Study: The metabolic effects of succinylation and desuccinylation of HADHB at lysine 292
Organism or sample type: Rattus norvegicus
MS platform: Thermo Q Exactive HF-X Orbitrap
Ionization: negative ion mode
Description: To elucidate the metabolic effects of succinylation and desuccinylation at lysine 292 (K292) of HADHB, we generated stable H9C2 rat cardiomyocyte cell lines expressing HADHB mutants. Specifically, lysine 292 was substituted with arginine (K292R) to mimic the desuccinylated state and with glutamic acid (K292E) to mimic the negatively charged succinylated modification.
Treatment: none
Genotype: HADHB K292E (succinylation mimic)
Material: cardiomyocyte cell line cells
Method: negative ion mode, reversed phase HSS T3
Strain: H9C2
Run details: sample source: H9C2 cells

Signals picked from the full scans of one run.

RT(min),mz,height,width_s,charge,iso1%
2.51,227.0413,4.7e6,7,-,-
2.51,382.5502,3.3e6,28,2,27
2.51,90.0267,1.9e6,159,-,-
2.51,202.9958,1.3e6,5,-,-
2.51,190.0537,1.3e6,9,-,-
2.51,168.0188,1.1e6,7,-,-
2.51,535.8716,8.7e5,57,-,-
2.51,573.3084,5.2e5,3,-,-
2.51,156.0291,4.5e5,29,-,-
2.51,504.9447,4.0e5,12,-,-
2.51,529.9485,4.0e5,6,-,-
2.51,289.5116,3.7e5,9,-,-
2.52,118.9682,2.1e6,102,-,-
2.52,149.0089,1.5e6,7,-,-
2.52,236.9307,7.7e5,8,-,-
2.52,169.0161,7.3e5,7,-,-
2.52,94.0287,6.4e5,37,-,-
2.52,150.9878,6.3e5,6,-,-
2.52,327.9347,6.0e5,47,-,-
2.52,204.9934,5.6e5,8,-,-
2.52,228.0413,5.3e5,3,-,-
2.52,282.2514,4.7e5,10,-,-
2.52,200.0392,4.1e5,6,-,-
2.53,154.9183,5.5e5,21,-,-
2.53,199.0184,3.9e5,8,-,-
2.53,258.9126,3.9e5,7,-,-
2.54,210.9093,6.8e5,18,-,-
2.54,184.0609,4.8e5,34,-,-
2.54,253.0919,4.1e5,5,-,-
2.54,126.9039,4.0e5,7,-,-
2.56,162.8382,3.0e6,88,-,-
2.56,127.0388,2.1e6,32,-,-
2.56,96.9769,9.9e5,4,-,-
2.56,405.2132,7.4e5,4,-,-
2.56,252.0878,7.1e5,7,-,-
2.56,141.0289,5.3e5,12,-,-
2.56,83.0492,4.8e5,20,-,-
2.56,138.1337,4.5e5,14,-,-
2.56,305.0679,3.7e5,18,-,-
2.56,144.0445,3.7e5,19,-,-
2.57,784.1454,1.6e6,8,1,45
2.57,171.0269,1.4e6,104,-,-
2.57,164.8351,9.4e5,85,-,-
2.57,293.1137,6.4e5,5,-,-
2.57,314.9789,5.7e5,10,-,-
2.57,301.9433,4.3e5,11,-,-
2.58,284.2678,1.2e6,113,-,-
2.58,391.5703,1.1e6,8,-,-
2.58,305.0224,9.7e5,27,-,-
2.58,195.8100,9.6e5,19,-,-
2.58,180.0660,5.3e5,20,-,-
2.58,198.9747,5.1e5,49,-,-
2.58,452.1160,4.9e5,5,-,-
2.58,127.0007,4.2e5,12,-,-
2.58,331.0191,3.9e5,9,-,-
2.59,255.8216,5.3e5,9,-,-
2.59,94.9893,4.5e5,60,-,-
2.59,154.9190,4.3e5,13,-,-
2.61,279.2319,5.3e5,53,-,-
2.61,209.9894,4.8e5,11,-,-
2.61,130.0639,4.0e5,8,-,-
2.62,101.0597,3.6e6,10,-,-
2.62,211.0583,3.4e6,8,-,-
2.62,187.0140,1.7e6,17,-,-
2.62,111.0439,7.7e5,29,-,-
2.62,283.9547,6.3e5,11,-,-
2.62,399.2718,6.2e5,5,-,-
2.62,227.0297,4.4e5,7,-,-
2.62,595.8897,4.4e5,28,-,-
2.62,181.9463,3.7e5,17,-,-
2.63,160.8413,2.8e6,101,-,-
2.63,434.1308,2.5e6,10,1,20
2.63,249.0140,1.1e6,18,-,-
2.63,404.5562,6.5e5,14,-,-
2.63,298.9303,5.6e5,17,-,-
2.63,136.0988,5.4e5,82,-,-
2.64,223.0178,2.3e6,72,-,-
2.64,607.2940,2.2e6,5,1,34
2.64,390.5617,1.8e6,8,2,29
2.64,153.0220,9.2e5,11,-,-
2.64,119.9459,6.7e5,146,-,-
2.64,323.0279,4.0e5,87,-,-
2.64,177.0912,3.7e5,24,-,-
2.66,146.9821,8.6e5,73,-,-
2.66,782.1328,7.7e5,8,-,-
2.66,314.9788,5.0e5,41,-,-
2.66,611.1441,4.8e5,11,-,-
2.66,125.0961,3.9e5,13,-,-
2.67,403.5547,5.3e6,18,2,31
2.67,296.0821,4.5e6,6,1,13
2.67,394.0583,1.5e6,5,-,-
2.67,386.1131,6.5e5,5,-,-
2.67,184.8854,5.9e5,55,-,-
2.67,280.9804,4.7e5,37,-,-
2.67,426.1436,4.4e5,5,-,-
2.68,359.0775,7.2e5,6,-,-
2.68,273.0548,5.2e5,4,-,-
2.68,186.8645,4.7e5,56,-,-
2.69,83.0241,4.0e6,8,-,-
2.69,577.2788,3.3e6,6,1,27
2.69,258.9134,4.7e5,7,-,-
2.69,415.5334,4.4e5,4,-,-
2.71,124.0394,1.1e6,106,-,-
2.72,576.9137,6.2e5,8,-,-
2.72,316.1874,4.1e5,4,-,-
2.72,179.0133,4.1e5,39,-,-
2.72,242.1756,3.8e5,7,-,-
2.73,197.8075,9.8e5,20,-,-
2.73,454.5714,7.8e5,13,-,-
2.74,771.3158,1.5e6,7,1,52
2.74,219.1075,1.4e6,5,-,-
2.74,171.0116,1.2e6,7,-,-
2.74,91.0288,8.3e5,5,-,-
2.74,107.0241,5.1e5,8,-,-
2.74,182.0452,4.4e5,14,-,-
2.74,199.0606,3.9e5,18,-,-
2.76,113.0234,2.9e6,283,-,-
2.76,138.0554,1.6e6,6,-,-
2.76,188.0921,1.1e6,7,-,-
2.77,208.9300,1.2e6,100,-,-
2.77,385.1533,9.6e5,7,2,36
2.77,100.0392,3.8e5,29,-,-
2.77,529.9485,3.8e5,7,-,-
2.78,172.0970,1.8e6,6,-,-
2.78,309.4572,5.9e5,19,-,-
2.80,576.9067,7.2e5,8,-,-
2.80,110.0236,6.9e5,42,-,-
2.80,174.9458,5.7e5,41,-,-
2.80,129.0657,4.3e5,6,-,-
2.81,165.0179,5.3e6,14,1,8
2.81,860.3988,8.3e5,5,1,58
2.81,148.9788,4.4e5,17,-,-
2.82,119.0379,7.4e5,8,-,-
2.82,638.4214,6.3e5,5,-,-
2.82,252.1005,5.5e5,5,-,-
2.85,338.9888,4.8e5,8,-,-
2.85,426.1304,4.4e5,16,-,-
2.85,159.8929,4.4e5,60,-,-
2.86,137.0234,3.9e6,9,-,-
2.86,196.0103,1.6e6,7,-,-
2.86,218.1029,1.2e6,12,-,-
2.86,387.2236,5.1e5,4,-,-
2.86,158.9380,4.8e5,10,-,-
2.87,404.1477,4.2e6,12,1,18
2.87,106.0397,3.8e6,4,-,-
2.87,157.0500,2.9e6,9,1,9
2.87,440.0609,5.9e5,6,-,-
2.87,148.0505,4.8e5,14,-,-
2.87,107.0241,4.6e5,8,-,-
2.87,141.0287,4.3e5,23,-,-
2.87,130.9562,3.8e5,12,-,-
2.87,130.0399,3.8e5,19,-,-
2.88,83.0241,5.4e6,3,-,-
2.88,243.1707,2.3e6,5,-,-
2.88,306.0764,2.0e6,37,-,-
2.88,847.9358,9.0e5,6,2,70
2.88,93.0335,7.3e5,10,-,-
2.88,422.1588,6.6e5,14,-,-
2.88,149.0760,4.7e5,24,-,-
2.88,146.0240,4.7e5,15,-,-
2.88,215.1981,4.5e5,62,-,-
2.88,82.0287,4.2e5,8,-,-
2.88,136.0335,4.0e5,31,-,-
2.90,201.0763,1.0e6,23,-,-
2.90,257.2388,4.6e5,87,-,-
2.91,188.0382,8.4e5,8,-,-
2.91,352.1310,6.3e5,7,-,-
2.91,422.1058,4.5e5,13,-,-
2.91,215.0323,4.4e5,69,-,-
2.92,468.2809,8.9e5,8,-,-
2.92,309.1008,3.8e5,12,-,-
2.93,124.0505,3.7e5,31,-,-
2.95,576.9134,7.3e5,7,-,-
2.95,529.9485,4.0e5,9,-,-
2.96,178.0504,3.6e6,7,-,-
2.96,159.0649,3.5e6,14,1,12
2.96,838.9690,9.3e5,6,2,113
2.97,604.3567,7.4e5,7,-,-
2.97,258.1345,6.5e5,7,-,-
2.98,260.0962,9.3e5,6,-,-
3.01,141.0549,1.1e6,47,-,-
3.01,109.0285,7.3e5,11,-,-
3.01,210.0765,4.2e5,10,-,-
3.02,108.9009,5.9e5,30,-,-
3.02,179.0700,4.0e5,20,-,-
3.03,85.0283,1.2e6,24,-,-
3.03,429.2340,3.7e5,6,-,-
3.05,491.6885,2.2e6,5,2,60
3.05,252.0876,8.7e5,6,-,-
3.05,313.4571,4.5e5,29,-,-
3.05,196.0606,4.4e5,11,-,-
3.06,179.0550,3.1e6,317,-,-
3.06,186.1127,8.7e5,6,-,-
3.06,96.9758,7.9e5,13,-,-
3.06,708.3600,7.6e5,7,2,63
3.06,984.3874,7.4e5,5,1,53
3.06,301.9436,4.5e5,14,-,-
3.06,289.0705,3.8e5,5,-,-
3.07,619.3104,6.6e5,4,-,-
3.07,618.8060,4.9e5,6,-,-
3.07,383.0509,4.1e5,8,-,-
3.08,199.1692,1.6e6,177,1,16
3.08,108.0444,5.7e5,29,-,-
3.08,166.0161,3.9e5,93,-,-
3.10,83.0242,4.3e6,2,-,-
3.10,225.0074,2.0e6,8,-,-
3.10,278.9939,5.6e5,6,-,-
3.10,131.0158,3.7e5,5,-,-
3.11,611.8390,1.0e6,5,2,65
3.11,163.0392,7.5e5,14,-,-
3.11,119.0379,6.8e5,11,-,-
3.11,187.1335,3.9e5,15,-,-
3.12,241.1192,5.2e5,11,-,-
3.12,254.9587,4.9e5,15,-,-
3.12,226.0070,3.8e5,5,-,-
3.13,232.9746,3.8e6,102,-,-
3.15,203.0917,8.6e5,8,-,-
3.15,258.1347,4.4e5,8,-,-
3.15,387.2241,3.9e5,5,-,-
3.16,170.8326,5.0e5,47,-,-
3.16,143.0203,4.6e5,26,-,-
3.17,236.0952,1.1e6,5,-,-
3.17,313.0736,6.4e5,8,-,-
3.17,79.9564,5.5e5,9,-,-
3.17,291.0260,3.7e5,7,-,-
3.17,174.0399,3.7e5,15,-,-
3.18,158.0810,1.6e6,17,-,-
3.18,329.0464,6.5e5,8,-,-
3.18,289.0272,6.2e5,8,-,-
3.18,473.2585,3.8e5,6,-,-
3.20,565.0474,6.6e5,20,-,-
3.20,140.9944,4.0e5,33,-,-
3.20,173.0449,3.7e5,19,-,-
3.21,277.1549,1.8e6,5,1,17
3.21,238.1078,4.5e5,8,-,-
3.22,856.4955,8.0e5,11,2,91
3.22,199.8044,5.9e5,32,-,-
3.22,577.2932,4.8e5,6,-,-
3.22,283.9543,3.8e5,10,-,-
3.25,410.5635,2.4e6,19,2,36
3.25,333.1114,2.2e6,7,1,17
3.25,479.1952,1.6e6,6,1,41
3.25,593.2754,1.1e6,5,2,57
3.25,673.3724,1.1e6,6,2,73
3.25,487.6542,4.1e5,5,-,-
3.26,149.0236,1.1e6,12,-,-
3.26,449.6569,5.4e5,6,-,-
3.26,169.8330,4.3e5,31,-,-
3.27,215.0916,7.2e5,49,-,-
3.27,576.9062,5.9e5,3,-,-
3.27,125.0598,4.8e5,37,-,-
3.27,199.0188,4.4e5,53,-,-
3.29,192.0657,2.9e6,8,1,14
3.29,878.3394,1.5e6,6,1,37
3.29,118.0397,1.3e6,8,-,-
3.29,213.0750,6.8e5,17,-,-
3.29,197.0924,6.3e5,8,-,-
3.29,517.2862,4.2e5,5,-,-
3.29,338.9883,3.7e5,17,-,-
3.29,181.9466,3.7e5,37,-,-
3.30,96.9756,7.2e5,7,-,-
3.30,158.1258,5.3e5,109,-,-
3.31,185.0812,2.6e6,27,1,10
3.31,231.0807,2.4e6,7,-,-
3.31,243.0325,4.3e5,6,-,-
3.31,242.1752,3.8e5,34,-,-
3.32,125.0233,2.1e6,17,-,-
3.32,296.9511,5.5e5,19,-,-
3.32,418.1650,3.8e5,15,-,-
3.35,193.0068,1.3e6,5,-,-
3.35,784.1447,6.5e5,16,1,50
3.35,258.0797,4.7e5,10,-,-
3.35,227.1288,3.9e5,6,-,-
3.36,209.0451,3.7e6,7,1,13
3.36,391.5704,1.2e6,11,-,-
3.36,573.1162,1.1e6,10,-,-
3.36,268.1167,9.3e5,5,-,-
3.36,222.0899,8.4e5,7,-,-
3.36,525.2772,7.8e5,5,2,69
3.36,780.4102,6.7e5,5,2,112
3.36,125.0961,6.5e5,8,-,-
3.36,185.0272,5.4e5,7,-,-
3.36,85.0649,5.0e5,8,-,-
3.36,379.0838,4.4e5,10,-,-
3.36,618.8473,4.2e5,5,-,-
3.36,284.0902,3.9e5,7,-,-
3.36,272.0886,3.8e5,24,-,-
3.37,277.0171,4.1e5,7,-,-
3.37,188.1002,3.8e5,20,-,-
3.39,467.2052,6.4e5,7,-,-
3.39,717.4115,6.3e5,5,-,-
3.39,338.0475,5.9e5,20,-,-
3.39,576.9062,4.8e5,19,-,-
3.39,227.0921,4.5e5,13,-,-
3.40,213.9632,3.5e6,8,1,9
3.40,172.0970,1.6e6,14,-,-
3.40,106.0398,1.5e6,5,-,-
3.40,731.4146,1.1e6,5,2,62
3.40,431.2279,9.2e5,6,-,-
3.40,468.1443,5.7e5,6,-,-
3.40,273.4743,4.6e5,11,-,-
3.40,187.0003,3.7e5,17,-,-
3.41,146.9650,5.7e5,75,-,-
3.41,392.0718,4.5e5,6,-,-
3.42,196.1340,2.1e6,6,1,16
3.42,202.1072,1.3e6,9,-,-
3.42,296.0930,1.3e6,6,1,20
3.42,153.0185,6.2e5,10,-,-
3.42,313.4571,4.1e5,4,-,-
3.42,83.0351,3.9e5,44,-,-
3.44,240.1241,8.4e5,5,-,-
3.44,372.0869,8.1e5,5,-,-
3.45,436.1212,1.6e6,12,-,-
3.45,321.0946,6.5e5,5,-,-
3.45,607.8328,4.4e5,6,-,-
3.45,233.9775,4.0e5,47,-,-
3.45,244.1549,3.9e5,5,-,-
3.46,479.1949,1.3e6,6,1,46
3.46,201.1129,7.7e5,12,-,-
3.46,768.9072,6.3e5,4,2,66
3.46,435.2253,4.4e5,5,-,-
3.46,189.0763,4.2e5,19,-,-
3.47,462.1898,9.5e5,10,1,30
3.47,527.2738,8.7e5,4,2,49
3.47,240.4841,4.7e5,7,-,-
3.49,138.0553,8.5e5,11,-,-
3.49,229.0534,4.1e5,14,-,-
3.49,337.2355,3.7e5,32,-,-
3.50,385.1297,9.2e5,6,-,-
3.50,364.1861,6.9e5,8,-,-
3.51,172.1054,1.4e6,176,-,-
3.51,797.4305,8.5e5,5,-,-
3.51,301.0471,7.9e5,8,-,-
3.51,787.4201,6.6e5,5,2,76
3.51,455.0934,4.1e5,10,-,-
3.52,373.0828,3.3e6,8,-,-
3.52,230.1373,2.9e6,8,-,-
3.52,449.0776,2.3e6,9,-,-
3.52,273.1242,1.8e6,8,1,20
3.52,863.4685,1.2e6,6,-,-
3.52,863.9596,1.0e6,4,-,-
3.52,76.7771,5.5e5,11,-,-
3.52,493.0426,4.1e5,11,-,-
3.52,76.7796,4.1e5,11,-,-
3.54,329.0944,1.3e6,8,-,-
3.54,127.0755,1.1e6,18,-,-
3.54,638.3184,1.0e6,5,-,-
3.54,137.0707,7.3e5,8,-,-
3.54,119.0379,7.2e5,12,-,-
3.55,706.3900,1.0e6,8,2,96
3.55,180.0659,4.0e5,66,-,-
3.56,171.0655,5.0e6,10,1,10
3.56,199.0968,4.4e6,8,1,10
3.56,309.1060,2.6e6,10,1,27
3.56,775.4286,1.3e6,5,2,100
3.56,409.0592,9.0e5,8,-,-
3.56,164.0342,7.5e5,9,-,-
3.56,603.2981,7.4e5,3,-,-
3.56,374.0864,6.7e5,11,-,-
3.56,387.0766,5.6e5,8,-,-
3.56,602.7967,5.2e5,5,-,-
3.56,450.0803,4.3e5,9,-,-
3.56,255.0518,3.9e5,5,-,-
3.56,117.0335,3.8e5,8,-,-
3.57,179.0697,1.2e6,7,-,-
3.57,471.0608,1.2e6,8,-,-
3.57,206.0817,8.3e5,7,-,-
3.57,314.2088,5.5e5,4,-,-
3.57,167.0368,5.4e5,9,-,-
3.57,198.0320,4.2e5,17,-,-
3.59,245.0480,1.6e6,13,-,-
3.59,195.0637,8.9e5,9,-,-
3.59,111.0803,8.4e5,11,-,-
3.59,414.0778,6.4e5,5,-,-
3.59,790.4287,5.2e5,5,-,-
3.59,225.0745,3.8e5,48,-,-
3.60,145.0861,2.7e6,8,-,-
3.60,441.0832,6.7e5,7,-,-
3.60,153.1022,5.1e5,7,-,-
3.60,878.4077,3.9e5,4,-,-
3.62,154.0913,4.0e6,8,1,8
3.62,134.8641,1.6e6,108,-,-
3.62,198.0816,1.4e6,8,1,24
3.62,270.1167,4.5e5,20,-,-
3.64,165.0544,2.3e6,7,-,-
3.64,236.0921,1.7e6,6,-,-
3.64,131.0897,4.4e5,68,-,-
3.64,194.0376,4.1e5,33,-,-
3.65,136.8616,6.6e5,35,-,-
3.65,639.3315,4.8e5,5,-,-
3.65,202.0534,4.7e5,11,-,-
3.65,188.9507,3.8e5,26,-,-
3.66,412.0673,4.9e5,6,-,-
3.66,925.9503,4.7e5,5,2,109
3.66,529.9420,4.4e5,6,-,-
3.67,135.0441,3.3e6,12,-,-
3.67,120.0446,3.1e6,5,-,-
3.67,434.1597,2.1e6,5,1,24
3.67,225.0073,6.5e5,7,-,-
3.67,253.0740,3.8e5,20,-,-
